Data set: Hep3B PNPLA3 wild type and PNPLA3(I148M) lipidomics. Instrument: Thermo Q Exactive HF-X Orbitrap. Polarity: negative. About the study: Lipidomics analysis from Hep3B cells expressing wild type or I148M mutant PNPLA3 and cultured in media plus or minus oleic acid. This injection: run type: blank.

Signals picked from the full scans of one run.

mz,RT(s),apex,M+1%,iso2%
1059.890,1043,5.6e4,62,-
249.033,1043,3.8e4,-,-
1589.206,1043,3.0e4,-,-
628.597,1043,2.9e4,-,-
280.967,1043,2.6e4,-,-
371.901,1044,2.7e4,-,-
235.085,1044,2.6e4,-,-
383.353,1044,2.5e4,-,-
203.092,1044,2.0e4,-,-
1805.400,1045,7.4e4,-,-
248.886,1045,4.0e4,-,-
273.981,1045,3.4e4,-,-
688.957,1045,2.8e4,-,-
606.591,1045,2.7e4,-,-
571.531,1046,7.4e4,-,-
568.540,1046,7.2e4,-,-
1681.394,1046,6.6e4,143,-
240.059,1046,6.2e4,-,-
225.025,1046,6.0e4,-,-
297.047,1046,6.0e4,-,-
241.056,1046,4.9e4,-,-
578.560,1046,4.0e4,-,-
1008.899,1046,3.1e4,-,-
761.605,1046,2.8e4,-,-
297.162,1046,2.7e4,-,-
484.446,1046,2.0e4,-,-
577.482,1047,4.1e4,-,-
228.963,1047,3.2e4,-,-
426.403,1048,3.7e4,-,-
647.634,1048,2.8e4,-,-
717.610,1048,2.7e4,-,-
595.592,1048,2.6e4,-,-
210.969,1048,2.5e4,-,-
1591.207,1049,5.5e4,-,-
1017.838,1049,3.5e4,-,-
652.634,1049,3.4e4,-,-
607.568,1049,3.0e4,-,-
340.203,1049,2.6e4,-,-
635.601,1049,2.5e4,-,-
648.514,1049,2.3e4,-,-
